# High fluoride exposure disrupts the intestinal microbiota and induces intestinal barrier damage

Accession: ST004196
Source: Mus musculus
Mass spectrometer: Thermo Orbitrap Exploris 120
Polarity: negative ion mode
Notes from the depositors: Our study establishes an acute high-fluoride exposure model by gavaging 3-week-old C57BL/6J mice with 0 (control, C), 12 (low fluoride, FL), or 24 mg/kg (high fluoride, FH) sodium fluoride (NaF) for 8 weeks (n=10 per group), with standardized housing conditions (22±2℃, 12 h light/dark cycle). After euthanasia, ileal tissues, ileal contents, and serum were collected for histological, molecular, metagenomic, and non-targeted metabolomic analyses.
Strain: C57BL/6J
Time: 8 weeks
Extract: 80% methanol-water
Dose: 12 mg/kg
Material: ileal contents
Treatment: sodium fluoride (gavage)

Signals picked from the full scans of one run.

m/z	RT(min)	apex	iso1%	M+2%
330.130	1.08	4.3e5	-	-
664.243	1.08	4.0e5	-	-
310.096	1.08	3.9e5	-	-
785.271	1.09	9.2e5	40	-
519.158	1.09	5.4e5	-	-
703.188	1.09	3.7e5	-	-
770.259	1.09	1.9e6	37	-
554.151	1.09	1.1e6	22	42
616.142	1.09	3.5e5	-	-
349.045	1.09	1.5e6	13	-
341.109	1.09	9.7e5	-	-
131.054	1.09	6.9e5	-	-
474.126	1.09	4.1e5	-	-
479.157	1.09	4.0e5	-	-
252.075	1.10	1.4e6	-	-
539.139	1.10	1.4e6	25	36
451.157	1.10	7.2e5	-	-
525.145	1.10	5.6e5	24	-
103.040	1.10	4.3e5	-	-
259.129	1.10	2.1e6	12	-
190.072	1.10	1.7e6	9	-
328.115	1.10	1.3e6	14	-
688.177	1.10	7.3e5	45	-
177.076	1.10	3.7e5	-	-
250.039	1.10	3.6e5	-	-
292.140	1.11	1.7e6	16	-
314.074	1.11	1.6e6	-	-
297.118	1.11	1.5e6	-	-
482.097	1.11	1.5e6	22	-
319.065	1.11	1.2e6	-	-
165.022	1.11	1.0e6	-	-
135.032	1.11	6.5e5	-	-
372.092	1.11	6.4e5	-	-
346.125	1.11	6.1e5	-	-
309.118	1.11	5.9e5	-	-
432.152	1.11	5.0e5	-	-
379.106	1.11	4.2e5	-	-
215.067	1.11	3.9e5	-	-
202.108	1.11	3.6e5	-	-
567.186	1.11	1.4e6	32	-
308.080	1.11	5.9e5	-	-
233.012	1.11	5.6e5	-	-
183.033	1.11	4.9e5	-	-
215.103	1.11	3.8e5	-	-
205.071	1.12	1.5e6	-	-
386.120	1.12	1.1e6	-	-
205.065	1.12	5.3e5	-	-
417.096	1.12	4.7e5	-	-
274.039	1.12	4.6e5	-	-
345.141	1.12	4.4e5	-	-
167.021	1.12	7.6e5	-	-
317.020	1.12	3.7e5	-	-
491.193	1.13	2.1e6	27	6
576.282	1.13	1.3e6	30	-
351.077	1.13	9.3e5	13	25
273.145	1.13	5.4e5	-	-
274.022	1.13	5.1e5	-	-
98.956	1.13	4.7e5	-	-
263.077	1.13	3.9e5	-	-
265.988	1.13	2.3e6	8	32
406.103	1.13	1.4e6	20	-
231.098	1.13	1.2e6	11	-
255.959	1.13	1.1e6	-	-
367.063	1.13	7.1e5	-	-
360.098	1.13	6.7e5	-	-
209.012	1.13	5.0e5	-	-
191.056	1.13	4.3e5	-	-
275.023	1.13	4.2e5	-	-
392.112	1.13	3.9e5	-	-
445.187	1.13	3.6e5	-	-
230.114	1.14	8.0e5	-	-
257.956	1.14	6.8e5	-	-
181.000	1.14	6.0e5	-	-
284.025	1.14	5.8e5	-	-
420.198	1.14	4.2e5	22	-
170.870	1.14	3.8e5	-	-
237.091	1.14	1.8e6	-	-
201.124	1.14	1.5e6	11	-
215.032	1.14	1.4e6	-	-
125.035	1.14	9.0e5	-	-
213.026	1.14	7.6e5	-	-
541.159	1.14	7.1e5	-	-
217.029	1.14	5.5e5	-	-
412.060	1.14	5.5e5	28	-
281.974	1.14	4.3e5	-	-
411.085	1.14	4.2e5	24	-
283.068	1.15	1.3e6	11	8
884.324	1.15	6.0e5	86	-
301.069	1.15	5.1e5	-	-
328.088	1.15	4.4e5	-	-
285.969	1.15	1.3e6	-	-
279.995	1.15	6.6e5	-	-
197.031	1.15	5.0e5	-	-
241.046	1.15	3.5e5	-	-
173.045	1.16	1.4e6	8	-
186.077	1.16	9.6e5	-	-
318.130	1.17	3.9e5	-	-
75.009	1.19	1.5e6	-	-
355.044	1.20	5.0e5	-	-
347.109	1.20	4.4e5	-	-
509.150	1.20	1.4e6	22	5
389.167	1.21	5.8e5	19	-
803.298	1.21	3.8e5	34	-
238.021	1.22	1.0e6	-	-
296.099	1.22	1.3e6	12	-
263.070	1.22	5.5e5	-	-
214.018	1.23	1.4e6	-	-
453.285	1.23	3.6e5	-	-
346.125	1.25	9.0e5	16	-
88.988	1.29	1.3e6	-	-
211.072	1.29	4.7e5	-	-
75.009	1.30	1.5e6	-	-
288.120	1.31	2.4e6	12	2
196.884	1.32	4.4e5	-	-
75.009	1.33	1.5e6	-	-
358.125	1.34	3.8e5	-	-
347.097	1.35	1.4e6	-	-
296.099	1.37	1.3e6	12	-
327.094	1.39	1.1e6	13	-
411.108	1.43	3.7e5	19	-
207.931	1.43	5.6e5	-	-
372.093	1.44	1.2e6	16	5
384.093	1.47	4.1e5	20	-
281.089	1.47	1.8e6	11	-
292.140	1.48	5.0e5	15	-
386.120	1.48	6.4e5	16	-
215.140	1.53	4.7e5	13	-
295.093	1.53	6.3e5	-	-
345.038	1.55	3.7e5	-	-
235.926	1.55	1.5e6	-	-
88.988	1.55	1.1e6	-	-
207.836	1.55	3.7e5	-	-
336.858	1.57	4.5e5	-	-
483.125	1.58	9.8e5	25	6
87.009	1.58	1.9e6	-	-
164.836	1.60	6.6e5	-	-
75.009	1.62	1.6e6	-	-
386.004	1.62	1.3e6	-	-
404.923	1.62	4.7e5	-	-
387.012	1.62	1.5e6	20	-
341.007	1.62	1.3e6	14	-
280.060	1.62	9.0e5	-	-
289.093	1.63	2.1e6	12	-
339.049	1.63	1.5e6	-	-
197.808	1.63	1.8e6	-	-
365.947	1.63	1.5e6	-	-
195.810	1.63	1.5e6	-	-
199.805	1.63	8.3e5	-	-
160.842	1.64	2.0e6	-	-
405.917	1.64	1.1e6	14	15
519.175	1.64	5.6e5	-	-
162.839	1.64	2.0e6	-	-
519.149	1.64	9.3e5	32	38
367.944	1.64	8.6e5	-	-
486.937	1.64	4.6e5	-	-
331.114	1.65	1.4e6	18	-
329.098	1.65	7.1e5	-	-
402.927	1.65	5.9e5	-	-
317.098	1.65	5.7e5	-	-
270.109	1.66	4.9e5	-	-
222.040	1.66	2.4e6	-	-
375.976	1.67	6.1e5	-	-
301.056	1.69	7.0e5	-	-
87.009	1.70	1.7e6	-	-
191.855	1.70	4.3e5	-	-
198.936	1.70	6.6e5	-	-
332.145	1.70	6.0e5	16	-
88.988	1.71	1.5e6	-	-
180.899	1.71	5.1e5	-	-
146.938	1.72	1.6e6	-	-
214.880	1.73	8.9e5	-	-
205.839	1.73	4.4e5	-	-
75.009	1.75	1.5e6	3	-
474.072	1.78	1.1e6	26	-
549.149	1.78	3.9e5	42	-
232.059	1.79	5.8e5	10	-
428.066	1.79	4.8e5	-	-
419.046	1.80	3.0e6	-	-
548.148	1.80	1.2e6	-	-
421.042	1.80	9.0e5	23	-
235.072	1.80	7.2e5	-	-
427.079	1.80	6.4e5	20	-
548.256	1.80	5.3e5	-	-
712.219	1.80	2.0e6	41	11
593.145	1.80	1.7e6	33	7
367.124	1.80	4.5e5	-	-
351.004	1.80	4.4e5	18	-
299.972	1.81	2.7e6	13	-
318.009	1.81	6.0e5	-	-
270.109	1.81	5.0e5	13	-
437.082	1.81	4.8e5	-	-
420.049	1.81	6.0e5	-	-
813.151	1.81	5.5e5	39	19
333.112	1.81	5.4e5	-	-
217.119	1.82	1.5e6	11	-
205.071	1.82	6.3e5	-	-
215.032	1.82	5.3e5	-	-
583.117	1.82	5.1e5	39	33
497.062	1.82	4.2e5	-	-
187.061	1.82	4.1e5	12	-
